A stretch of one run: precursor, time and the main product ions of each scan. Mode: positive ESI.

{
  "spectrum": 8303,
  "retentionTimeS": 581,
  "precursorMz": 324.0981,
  "ions": [[46.068,100],[74.103,40],[84.049,40],[87.050,40],[92.022,20],[98.061,20],[101.059,40],[112.051,60],[115.080,40],[124.093,20],[130.058,40],[131.046,20],[133.972,20],[136.898,20],[141.100,20],[149.028,80],[150.080,20],[150.973,20],[177.046,40],[186.038,40],[196.035,40],[279.105,60]]
}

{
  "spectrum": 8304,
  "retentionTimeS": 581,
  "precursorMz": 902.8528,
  "ions": [[43.943,18],[153.066,9],[168.921,9],[169.078,9],[185.915,9],[206.059,9],[249.835,9],[297.879,9],[313.058,9],[384.137,9],[389.691,18],[390.271,9],[416.730,9],[417.784,9],[425.486,9],[457.256,9],[602.547,18],[603.558,100],[605.580,18],[806.905,18],[885.825,18],[902.859,54]]
}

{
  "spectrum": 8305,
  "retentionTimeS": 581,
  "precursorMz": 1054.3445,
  "ions": [[171.869,12],[183.804,12],[197.907,12],[199.025,12],[221.091,12],[249.724,12],[261.172,12],[281.072,12],[284.802,12],[287.193,12],[292.324,12],[296.324,12],[323.857,12],[355.079,49],[357.868,12],[360.168,12],[373.429,12],[862.189,24],[906.994,24],[990.551,24],[1000.706,24],[1054.355,100]]
}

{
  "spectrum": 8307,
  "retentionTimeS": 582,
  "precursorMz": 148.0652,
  "ions": [[41.041,9],[56.049,29],[64.929,4],[84.046,100],[85.050,15],[102.056,4],[106.907,10]]
}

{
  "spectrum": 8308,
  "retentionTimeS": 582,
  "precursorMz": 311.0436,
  "ions": [[57.072,14],[78.987,10],[101.059,10],[128.075,10],[130.891,5],[131.055,5],[133.094,5],[134.031,5],[135.125,5],[136.048,5],[136.163,5],[143.004,5],[144.084,5],[149.105,10],[155.074,14],[161.097,10],[180.073,10],[202.192,10],[223.986,100],[248.094,10],[251.000,14],[252.003,10]]
}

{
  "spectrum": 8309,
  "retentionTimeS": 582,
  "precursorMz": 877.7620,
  "ions": [[46.067,66],[85.086,66],[178.844,34],[185.903,34],[197.150,34],[209.011,34],[238.276,34],[242.302,34],[245.007,34],[251.867,34],[275.328,34],[277.221,34],[280.200,34],[282.893,34],[293.209,34],[294.918,34],[537.972,66],[577.535,100],[578.555,100],[603.571,66],[604.566,66],[859.801,66]]
}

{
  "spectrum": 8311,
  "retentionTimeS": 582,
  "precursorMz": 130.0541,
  "ions": [[40.003,43],[41.042,43],[42.035,43],[44.014,43],[44.959,43],[45.950,43],[47.020,43],[55.061,43],[55.897,50],[56.053,43],[56.943,43],[58.895,43],[63.938,43],[64.942,43],[66.917,43],[70.064,100],[72.082,43],[78.106,43],[84.086,100],[85.866,43],[88.046,43],[89.957,43]]
}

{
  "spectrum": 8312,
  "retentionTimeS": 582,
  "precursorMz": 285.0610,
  "ions": [[83.085,50],[90.100,50],[118.157,50],[136.067,50],[137.069,50],[177.034,50],[192.780,43],[193.086,43],[198.029,43],[207.150,43],[209.940,43],[210.256,43],[211.101,43],[222.133,43],[222.283,43],[223.049,43],[223.982,43],[225.813,43],[226.168,50],[250.995,50],[267.048,50],[268.105,100]]
}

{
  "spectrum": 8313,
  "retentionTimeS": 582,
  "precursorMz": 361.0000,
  "ions": [[49.921,100],[124.168,100],[136.831,100],[183.118,100],[224.093,100],[224.931,86],[225.216,86],[230.144,86],[236.096,86],[239.740,86],[240.015,86],[240.969,86],[241.159,86],[242.284,86],[243.774,86],[244.013,86],[246.787,86],[246.898,86],[248.189,86],[249.018,86],[249.142,86],[319.307,100]]
}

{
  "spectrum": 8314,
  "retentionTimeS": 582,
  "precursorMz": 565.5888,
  "ions": [[100.026,100],[163.825,100],[283.927,100],[299.305,100],[327.343,100],[338.715,100],[343.116,100],[354.152,86],[354.755,86],[356.213,86],[356.688,86],[356.900,86],[361.692,100],[366.086,86],[366.229,86],[401.047,86],[405.698,86],[406.945,86],[408.471,86],[413.926,86],[525.057,100],[529.857,100]]
}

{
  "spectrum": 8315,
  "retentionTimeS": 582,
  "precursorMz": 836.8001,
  "ions": [[127.154,50],[233.959,50],[248.129,50],[294.218,50],[312.024,50],[317.712,50],[369.758,50],[388.717,50],[482.752,50],[491.935,50],[547.900,50],[562.540,50],[563.527,100],[565.571,43],[605.105,50],[649.860,50],[712.297,50],[718.910,50],[734.564,50],[751.993,50],[818.776,50],[820.309,50]]
}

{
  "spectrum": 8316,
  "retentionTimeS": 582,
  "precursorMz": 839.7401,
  "ions": [[181.017,50],[312.183,50],[442.932,50],[480.038,43],[495.060,50],[521.707,50],[536.008,50],[550.911,43],[551.284,43],[552.515,43],[553.808,43],[554.129,43],[559.594,43],[562.313,50],[563.484,43],[564.145,43],[565.531,43],[566.547,43],[742.037,50],[771.457,50],[836.663,50],[839.751,100]]
}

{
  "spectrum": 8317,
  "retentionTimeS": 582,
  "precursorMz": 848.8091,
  "ions": [[171.144,33],[179.161,33],[209.263,33],[223.973,33],[230.232,33],[231.785,33],[242.934,33],[245.163,33],[288.129,33],[297.077,33],[299.195,33],[330.808,33],[383.834,33],[392.155,67],[421.027,33],[549.487,67],[563.524,67],[575.534,67],[577.538,67],[707.056,67],[787.946,67],[848.812,100]]
}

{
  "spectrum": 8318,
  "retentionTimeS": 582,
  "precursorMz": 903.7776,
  "ions": [[61.051,20],[195.913,10],[248.149,10],[254.111,10],[262.951,10],[316.294,10],[328.374,10],[329.730,10],[330.077,10],[339.263,10],[346.312,10],[349.323,10],[358.394,10],[406.718,10],[556.802,20],[602.553,29],[603.554,20],[604.566,49],[607.005,20],[702.608,20],[831.800,20],[903.788,100]]
}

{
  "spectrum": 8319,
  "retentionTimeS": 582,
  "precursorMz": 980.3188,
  "ions": [[139.072,20],[142.149,20],[158.206,20],[192.117,20],[219.112,20],[221.091,20],[223.248,20],[230.142,20],[260.268,20],[267.193,20],[270.248,20],[272.846,20],[281.060,20],[282.751,20],[292.141,20],[304.209,20],[313.135,20],[335.350,20],[346.320,20],[503.145,40],[903.766,40],[980.324,100]]
}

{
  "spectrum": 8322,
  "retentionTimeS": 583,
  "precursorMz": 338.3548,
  "ions": [[43.055,67],[57.070,67],[65.056,67],[69.076,67],[83.090,100],[86.059,67],[93.071,67],[97.106,67],[97.897,67],[101.059,100],[107.092,33],[109.101,67],[110.072,33],[111.081,33],[117.990,33],[119.064,33],[120.114,33],[121.103,33],[154.092,67],[155.093,67],[171.147,67],[183.084,100]]
}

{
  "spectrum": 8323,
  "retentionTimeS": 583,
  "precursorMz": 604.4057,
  "ions": [[141.824,33],[149.820,33],[155.074,33],[157.044,33],[159.828,33],[161.906,33],[162.142,33],[164.831,33],[177.126,33],[178.130,33],[194.111,33],[207.109,67],[222.219,33],[230.144,33],[242.840,33],[259.005,33],[263.174,100],[289.866,33],[299.025,33],[475.256,67],[490.474,67],[550.809,67]]
}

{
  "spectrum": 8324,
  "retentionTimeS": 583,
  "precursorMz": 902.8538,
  "ions": [[46.066,15],[161.119,15],[166.856,8],[188.023,8],[210.097,8],[215.991,8],[221.149,8],[248.065,8],[248.938,8],[276.949,8],[288.323,8],[291.349,8],[305.269,8],[368.360,15],[444.045,8],[601.536,15],[602.550,15],[603.551,100],[605.566,15],[662.269,15],[884.817,15],[902.859,68]]
}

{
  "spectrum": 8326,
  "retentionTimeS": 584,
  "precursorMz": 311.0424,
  "ions": [[46.068,10],[57.071,10],[72.081,10],[78.023,20],[95.085,10],[100.074,10],[101.047,10],[126.052,10],[128.066,10],[131.171,10],[134.099,10],[135.055,10],[138.073,10],[143.821,10],[149.103,10],[152.071,10],[160.135,10],[181.072,20],[201.056,20],[209.127,20],[223.986,100],[250.993,29]]
}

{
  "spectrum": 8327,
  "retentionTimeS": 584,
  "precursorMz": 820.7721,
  "ions": [[149.148,25],[156.831,25],[158.183,25],[170.800,25],[189.168,25],[191.107,25],[203.952,25],[274.332,25],[291.359,25],[293.252,50],[295.014,25],[304.889,25],[359.923,50],[518.627,50],[521.479,100],[535.455,50],[547.496,50],[549.501,75],[552.542,50],[563.521,50],[575.521,50],[802.829,50]]
}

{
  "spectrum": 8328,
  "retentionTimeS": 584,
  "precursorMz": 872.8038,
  "ions": [[59.068,50],[124.994,50],[167.208,25],[173.122,25],[195.928,25],[218.073,25],[218.250,25],[235.876,25],[275.019,25],[292.106,25],[292.307,25],[323.965,25],[327.112,50],[349.219,25],[350.123,25],[351.352,25],[549.501,50],[573.523,50],[575.524,100],[577.532,50],[599.532,75],[844.503,50]]
}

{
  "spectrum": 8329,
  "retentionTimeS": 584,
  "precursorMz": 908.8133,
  "ions": [[151.817,10],[202.828,5],[203.834,5],[208.997,5],[221.083,5],[241.773,5],[252.302,5],[255.280,5],[256.293,5],[257.115,5],[261.163,5],[262.222,5],[263.126,5],[269.043,5],[277.221,5],[429.120,10],[607.601,10],[644.712,10],[812.864,10],[872.740,10],[904.731,10],[908.823,100]]
}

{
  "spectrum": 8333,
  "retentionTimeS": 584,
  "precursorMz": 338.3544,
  "ions": [[43.019,33],[57.075,33],[69.071,67],[71.088,33],[81.066,33],[83.088,100],[86.061,67],[88.079,33],[93.069,67],[95.089,67],[97.104,100],[98.986,100],[100.080,33],[107.089,33],[109.108,67],[111.118,33],[114.094,33],[121.105,67],[123.117,33],[125.101,33],[139.122,33],[149.016,33]]
}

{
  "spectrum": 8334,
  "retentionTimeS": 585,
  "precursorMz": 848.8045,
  "ions": [[146.025,33],[153.000,33],[198.892,33],[219.218,33],[223.761,33],[237.227,33],[251.874,33],[282.839,33],[287.231,33],[295.079,33],[332.049,33],[371.864,33],[372.107,33],[379.255,33],[393.094,33],[412.132,33],[549.504,100],[551.522,67],[575.514,100],[577.535,100],[599.529,67],[848.792,67]]
}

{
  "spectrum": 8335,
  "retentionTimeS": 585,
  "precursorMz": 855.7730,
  "ions": [[77.959,16],[87.031,16],[96.929,16],[99.114,16],[137.023,16],[200.069,16],[271.740,16],[314.143,16],[320.041,16],[321.166,16],[343.866,16],[368.012,16],[396.293,16],[414.902,16],[444.475,16],[449.884,16],[456.015,16],[511.143,31],[556.102,31],[663.836,31],[826.075,31],[855.763,100]]
}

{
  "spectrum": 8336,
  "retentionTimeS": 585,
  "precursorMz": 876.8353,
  "ions": [[138.047,31],[159.990,15],[169.931,15],[170.807,31],[225.041,15],[296.781,15],[299.346,15],[308.324,15],[322.343,15],[325.287,15],[356.048,15],[383.812,15],[386.280,15],[387.668,15],[389.993,15],[398.240,15],[577.539,100],[603.551,77],[605.610,31],[771.082,31],[846.787,31],[855.776,31]]
}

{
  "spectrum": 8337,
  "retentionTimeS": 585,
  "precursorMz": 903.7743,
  "ions": [[151.199,7],[161.197,7],[169.806,7],[173.213,7],[196.826,7],[252.019,13],[256.820,13],[270.068,7],[292.786,7],[300.734,7],[303.139,7],[384.820,7],[385.129,7],[390.387,7],[405.812,7],[422.170,7],[437.860,7],[603.572,20],[604.570,34],[621.495,13],[716.617,13],[903.771,100]]
}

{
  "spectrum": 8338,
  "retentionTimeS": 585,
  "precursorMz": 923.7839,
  "ions": [[159.086,12],[171.098,12],[175.214,12],[181.116,12],[195.023,12],[207.207,12],[209.133,12],[211.217,12],[222.089,12],[297.106,12],[347.802,12],[352.784,12],[370.147,12],[389.186,12],[390.379,12],[445.109,12],[450.006,12],[458.356,12],[497.255,12],[603.561,24],[903.788,24],[923.797,100]]
}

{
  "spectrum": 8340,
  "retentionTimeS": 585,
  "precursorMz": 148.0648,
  "ions": [[41.040,9],[56.052,44],[64.926,5],[84.046,100],[85.050,16],[92.050,4],[102.058,7],[106.907,17]]
}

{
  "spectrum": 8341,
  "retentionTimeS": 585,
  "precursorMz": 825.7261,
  "ions": [[210.207,33],[213.111,33],[232.779,33],[237.078,33],[238.155,33],[256.156,67],[272.893,33],[372.205,33],[377.233,33],[396.274,33],[403.799,33],[421.760,33],[427.050,33],[427.767,33],[432.735,33],[443.022,33],[449.508,67],[477.511,67],[551.519,100],[552.529,100],[566.538,67],[718.832,67]]
}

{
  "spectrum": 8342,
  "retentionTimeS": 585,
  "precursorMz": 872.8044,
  "ions": [[181.926,18],[195.962,18],[218.196,18],[219.196,18],[220.838,18],[221.072,18],[222.020,18],[223.016,36],[235.035,18],[248.865,18],[281.072,18],[315.098,36],[573.497,36],[575.518,100],[577.549,36],[586.473,36],[599.532,36],[601.550,36],[800.824,36],[818.765,36],[825.744,36],[855.792,54]]
}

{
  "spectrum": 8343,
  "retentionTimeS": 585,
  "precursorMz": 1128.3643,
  "ions": [[197.191,12],[210.014,12],[221.089,12],[222.930,12],[224.830,12],[254.878,12],[256.994,12],[260.008,12],[262.311,12],[263.122,12],[271.036,24],[288.965,12],[295.116,12],[298.974,24],[307.838,12],[311.240,12],[314.258,12],[329.848,12],[339.064,24],[429.106,36],[1039.019,24],[1128.359,100]]
}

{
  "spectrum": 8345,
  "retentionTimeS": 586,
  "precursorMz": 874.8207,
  "ions": [[99.081,8],[101.119,8],[143.956,8],[148.889,8],[159.981,8],[173.950,8],[214.259,8],[237.227,8],[247.744,8],[277.247,8],[290.089,8],[304.776,8],[321.121,8],[575.518,78],[576.526,12],[577.546,48],[601.547,48],[603.575,27],[820.813,15],[838.726,12],[857.792,12],[874.821,100]]
}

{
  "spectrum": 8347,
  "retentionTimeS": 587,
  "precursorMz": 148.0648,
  "ions": [[41.039,13],[56.050,35],[64.929,6],[84.046,100],[85.049,13],[102.061,4],[106.909,13]]
}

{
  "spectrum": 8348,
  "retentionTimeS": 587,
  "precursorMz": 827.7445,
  "ions": [[83.032,22],[157.871,22],[222.049,22],[316.291,12],[319.365,12],[322.965,22],[323.245,12],[325.074,12],[331.345,12],[337.815,12],[341.112,12],[342.184,12],[351.394,12],[356.086,22],[402.126,22],[569.773,22],[677.809,22],[720.822,22],[773.735,22],[804.734,22],[817.221,22],[827.744,100]]
}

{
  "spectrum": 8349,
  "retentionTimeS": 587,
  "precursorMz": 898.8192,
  "ions": [[241.987,11],[349.135,6],[349.828,6],[353.077,6],[354.790,6],[356.224,6],[381.124,11],[458.070,11],[525.847,11],[542.925,11],[551.522,11],[599.515,77],[601.557,38],[603.565,21],[697.652,11],[705.857,11],[800.792,11],[802.861,11],[827.760,11],[863.782,11],[881.781,21],[898.822,100]]
}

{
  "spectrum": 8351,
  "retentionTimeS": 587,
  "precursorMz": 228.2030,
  "ions": [[56.052,50],[67.055,76],[69.073,50],[75.036,50],[81.071,76],[83.086,76],[86.024,26],[87.063,26],[89.882,26],[91.057,26],[93.054,26],[94.943,26],[95.087,100],[97.104,50],[98.067,26],[101.980,26],[102.091,26],[104.055,26],[109.102,100],[109.933,26],[112.051,50],[222.894,50]]
}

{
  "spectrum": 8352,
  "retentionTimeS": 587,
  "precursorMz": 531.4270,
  "ions": [[57.069,17],[69.942,17],[71.086,26],[85.103,26],[97.102,17],[99.118,17],[105.002,100],[111.115,26],[113.139,17],[123.011,17],[164.200,9],[165.119,9],[213.244,9],[228.997,9],[230.089,9],[231.851,9],[266.759,17],[300.763,17],[339.134,17],[345.225,26],[441.679,17],[442.507,17]]
}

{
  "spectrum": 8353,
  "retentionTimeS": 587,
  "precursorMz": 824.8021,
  "ions": [[139.077,32],[289.845,17],[296.949,17],[300.086,17],[301.900,17],[302.144,17],[304.354,17],[324.737,32],[330.708,32],[523.490,32],[537.506,32],[551.532,100],[565.551,32],[578.539,32],[579.567,32],[634.593,32],[659.111,32],[691.027,32],[699.420,32],[717.829,32],[728.900,32],[798.721,32]]
}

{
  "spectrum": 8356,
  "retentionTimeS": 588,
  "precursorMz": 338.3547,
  "ions": [[55.055,20],[57.070,33],[67.056,30],[69.072,84],[71.086,49],[72.085,13],[79.058,13],[81.072,29],[83.088,100],[85.104,16],[93.073,21],[95.089,51],[97.102,53],[101.061,13],[107.086,18],[109.103,16],[111.084,42],[114.095,25],[121.103,24],[123.118,13],[128.107,13],[135.123,29]]
}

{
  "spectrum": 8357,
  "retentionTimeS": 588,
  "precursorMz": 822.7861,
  "ions": [[109.100,29],[128.047,29],[128.961,29],[153.054,29],[197.788,29],[234.028,29],[271.986,29],[272.809,29],[315.250,29],[339.168,29],[344.810,29],[396.078,29],[430.924,29],[500.903,29],[517.076,29],[523.504,44],[526.908,44],[549.508,100],[551.529,81],[577.543,44],[726.872,58],[822.783,73]]
}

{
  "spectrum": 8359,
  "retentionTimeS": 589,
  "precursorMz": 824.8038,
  "ions": [[46.066,12],[110.075,8],[143.050,8],[149.808,8],[185.986,8],[234.013,8],[242.112,8],[244.154,8],[356.919,8],[358.391,8],[416.297,8],[523.484,20],[537.513,24],[551.525,100],[552.529,12],[565.555,16],[579.574,16],[717.814,22],[723.496,12],[806.829,12],[807.372,12],[824.811,39]]
}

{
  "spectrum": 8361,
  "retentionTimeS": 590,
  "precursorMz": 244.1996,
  "ions": [[43.054,21],[46.066,21],[55.056,55],[57.073,21],[69.072,33],[70.070,21],[71.049,21],[74.893,21],[79.054,33],[81.071,33],[83.089,21],[84.045,55],[85.028,21],[93.071,42],[95.089,42],[96.083,21],[97.106,33],[107.089,42],[112.054,100],[136.087,33],[163.083,33],[164.081,33]]
}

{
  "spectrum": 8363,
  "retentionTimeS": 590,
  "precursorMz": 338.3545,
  "ions": [[41.041,13],[43.019,13],[55.054,28],[57.071,93],[67.058,13],[69.073,62],[71.087,51],[81.070,56],[83.088,100],[85.102,17],[95.089,38],[97.101,71],[100.077,21],[107.089,23],[109.103,25],[111.123,42],[114.092,28],[121.105,25],[128.109,17],[135.120,21],[303.318,17],[321.320,17]]
}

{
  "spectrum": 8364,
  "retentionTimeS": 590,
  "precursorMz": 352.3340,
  "ions": [[43.057,50],[46.066,50],[55.055,100],[57.069,100],[59.048,100],[81.072,100],[95.088,100],[104.137,50],[107.085,50],[108.077,50],[109.103,50],[111.049,50],[111.970,50],[115.032,50],[115.854,50],[133.027,100],[136.066,100],[178.051,100],[186.026,100],[206.037,100],[282.171,100],[288.125,100]]
}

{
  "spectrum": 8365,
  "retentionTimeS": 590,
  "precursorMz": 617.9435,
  "ions": [[161.121,10],[172.168,10],[174.174,10],[188.183,10],[188.839,10],[189.083,10],[194.225,10],[200.125,10],[209.066,10],[230.157,10],[232.260,10],[245.795,10],[247.289,10],[250.148,10],[254.152,10],[257.991,10],[258.783,10],[359.832,21],[369.234,21],[510.863,100],[523.941,21],[528.877,31]]
}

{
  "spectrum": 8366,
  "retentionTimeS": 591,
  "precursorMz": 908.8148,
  "ions": [[186.065,4],[188.932,4],[191.104,4],[217.959,4],[223.778,4],[225.075,4],[234.050,4],[238.875,4],[283.239,8],[292.978,8],[325.133,4],[343.204,4],[552.159,8],[565.889,8],[596.165,8],[607.611,8],[758.332,8],[869.165,8],[883.326,8],[893.715,8],[906.033,8],[908.802,100]]
}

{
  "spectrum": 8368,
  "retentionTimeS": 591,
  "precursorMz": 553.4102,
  "ions": [[108.126,15],[114.052,15],[162.175,15],[212.807,15],[240.926,15],[245.722,15],[256.222,8],[257.898,8],[259.745,15],[260.273,8],[294.349,15],[313.200,93],[355.089,15],[377.981,15],[430.726,15],[433.144,15],[472.207,15],[474.684,15],[515.885,15],[516.137,15],[530.245,15],[553.405,100]]
}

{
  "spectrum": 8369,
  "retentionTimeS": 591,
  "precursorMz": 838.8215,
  "ions": [[67.953,29],[71.085,29],[78.941,29],[82.089,29],[82.940,29],[84.971,29],[91.980,29],[98.958,29],[114.848,29],[158.095,29],[161.076,29],[164.970,29],[196.884,29],[236.231,29],[273.850,29],[345.816,29],[362.835,29],[363.239,29],[551.532,57],[565.551,100],[579.554,43],[820.865,43]]
}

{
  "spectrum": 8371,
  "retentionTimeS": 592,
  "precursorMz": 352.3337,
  "ions": [[59.052,100],[81.023,100],[133.112,100],[140.079,100],[142.986,100],[145.098,100],[146.857,52],[149.024,52],[150.130,52],[150.942,52],[152.826,52],[155.896,52],[157.918,52],[159.068,100],[188.814,52],[189.026,52],[190.009,52],[190.806,52],[191.232,52],[247.002,100],[310.140,100],[334.175,100]]
}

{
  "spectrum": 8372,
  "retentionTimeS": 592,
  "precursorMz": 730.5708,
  "ions": [[176.015,66],[184.082,100],[265.912,34],[273.799,66],[307.224,66],[384.084,34],[384.782,34],[386.971,34],[387.189,34],[390.170,34],[391.148,34],[392.252,34],[394.320,34],[395.401,34],[480.941,66],[507.780,66],[512.869,66],[520.497,66],[632.823,66],[672.620,66],[676.814,66],[712.841,66]]
}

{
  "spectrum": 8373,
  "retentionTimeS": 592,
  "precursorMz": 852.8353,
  "ions": [[40.971,38],[176.024,38],[270.990,38],[317.156,38],[372.951,38],[410.123,38],[423.803,38],[427.218,38],[507.064,38],[513.984,38],[521.142,38],[524.191,38],[551.535,95],[578.549,38],[579.550,100],[580.538,38],[599.377,38],[634.769,38],[659.154,38],[679.357,38],[700.498,38],[852.838,95]]
}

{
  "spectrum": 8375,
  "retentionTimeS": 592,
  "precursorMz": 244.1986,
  "ions": [[43.018,50],[44.051,50],[51.990,50],[55.057,100],[58.997,50],[68.033,50],[69.068,50],[77.062,50],[85.032,50],[95.088,100],[96.050,50],[99.048,50],[107.096,50],[117.053,50],[120.089,50],[121.105,100],[130.020,50],[140.079,50],[146.853,50],[147.015,50],[148.187,50],[154.078,50]]
}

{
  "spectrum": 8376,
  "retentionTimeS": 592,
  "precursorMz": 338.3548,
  "ions": [[43.055,14],[57.071,56],[67.053,24],[69.072,100],[71.087,41],[79.057,14],[81.072,24],[83.087,85],[85.104,24],[86.063,19],[95.088,38],[97.102,57],[100.081,14],[107.088,19],[109.102,24],[111.118,70],[114.092,19],[121.103,24],[123.119,19],[149.134,19],[167.148,19],[338.350,19]]
}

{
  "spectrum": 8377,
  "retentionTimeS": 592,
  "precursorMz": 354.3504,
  "ions": [[62.930,28],[94.947,28],[97.073,28],[107.088,28],[119.086,14],[130.042,14],[134.062,28],[141.108,14],[143.913,14],[147.116,14],[153.094,14],[155.119,14],[160.846,14],[161.065,14],[162.058,28],[163.164,14],[173.085,14],[243.987,28],[285.910,100],[288.024,28],[340.927,28],[341.927,70]]
}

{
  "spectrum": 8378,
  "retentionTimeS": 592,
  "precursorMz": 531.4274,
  "ions": [[57.072,20],[69.070,14],[71.088,14],[73.033,20],[85.106,20],[97.108,14],[99.119,14],[105.002,100],[111.123,14],[123.018,20],[163.031,7],[164.086,7],[164.194,7],[167.186,7],[188.069,7],[189.967,7],[192.809,7],[194.846,7],[196.058,7],[302.867,14],[345.220,20],[503.523,14]]
}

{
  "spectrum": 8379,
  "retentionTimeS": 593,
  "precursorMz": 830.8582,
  "ions": [[189.160,50],[223.148,50],[225.811,50],[227.065,50],[260.282,50],[261.310,50],[262.120,50],[263.760,50],[267.305,50],[268.301,50],[269.834,50],[293.019,100],[300.729,100],[359.963,100],[501.353,100],[630.372,100],[639.100,100],[647.498,100],[666.949,100],[734.869,100],[794.770,100],[807.579,100]]
}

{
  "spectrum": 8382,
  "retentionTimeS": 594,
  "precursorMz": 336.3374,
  "ions": [[43.009,39],[43.963,39],[45.034,61],[52.044,39],[57.072,39],[69.069,61],[71.088,39],[72.878,39],[81.074,39],[83.087,61],[85.102,39],[86.098,39],[89.061,100],[92.916,39],[95.092,61],[101.065,39],[107.089,61],[109.101,39],[110.878,39],[115.044,39],[157.058,78],[184.969,61]]
}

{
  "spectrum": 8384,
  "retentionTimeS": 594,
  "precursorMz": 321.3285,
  "ions": [[57.072,39],[69.070,61],[83.086,61],[88.033,39],[92.099,39],[93.073,39],[95.089,61],[105.074,39],[111.124,39],[125.102,39],[129.999,39],[134.024,39],[135.120,61],[143.169,39],[149.033,100],[171.123,39],[211.037,39],[215.066,39],[230.842,39],[232.739,39],[239.814,61],[241.847,39]]
}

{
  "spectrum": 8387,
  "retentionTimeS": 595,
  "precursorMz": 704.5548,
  "ions": [[93.864,8],[116.942,8],[135.943,8],[147.010,8],[167.810,8],[184.082,100],[190.143,8],[191.875,8],[206.806,8],[219.018,8],[223.969,8],[232.157,8],[271.941,8],[277.022,8],[280.711,8],[290.206,8],[301.243,8],[450.677,13],[546.818,13],[615.852,13],[685.985,13],[704.565,60]]
}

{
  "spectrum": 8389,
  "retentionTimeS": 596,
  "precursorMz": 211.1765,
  "ions": [[44.052,100],[60.057,100],[70.069,100],[72.087,100],[81.073,100],[81.947,100],[83.050,100],[92.043,52],[96.084,52],[96.883,52],[99.023,52],[100.114,100],[103.912,52],[105.073,52],[107.063,52],[108.066,52],[109.061,52],[109.964,100],[119.145,52],[125.117,100],[136.080,100],[194.076,100]]
}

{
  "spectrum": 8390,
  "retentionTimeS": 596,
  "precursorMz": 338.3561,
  "ions": [[55.055,26],[57.070,67],[67.055,26],[69.072,96],[71.087,69],[81.072,45],[83.086,100],[85.104,29],[86.063,18],[93.071,29],[95.087,48],[97.103,100],[100.078,31],[107.085,18],[109.105,24],[111.121,39],[114.095,33],[121.103,63],[128.112,29],[135.120,41],[149.134,33],[338.358,27]]
}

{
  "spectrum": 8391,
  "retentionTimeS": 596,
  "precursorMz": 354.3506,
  "ions": [[56.915,17],[57.070,17],[59.051,17],[62.928,26],[69.072,26],[83.087,17],[95.092,34],[109.102,26],[127.991,9],[130.066,9],[134.011,9],[137.135,9],[142.835,9],[143.124,9],[162.058,17],[182.089,17],[225.102,17],[285.905,100],[312.911,17],[313.918,26],[340.927,34],[341.929,43]]
}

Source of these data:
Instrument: ABI Sciex 6600 TripleTOF
Run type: pooled QC
Sample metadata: material: Breast cancer cells; sample source: MCF-7 cell; chromatography: Reversed phase; ACQUITY UPLC BEH Amide (100 x 2.1mm,1.7um); treatment: quality control
Dataset: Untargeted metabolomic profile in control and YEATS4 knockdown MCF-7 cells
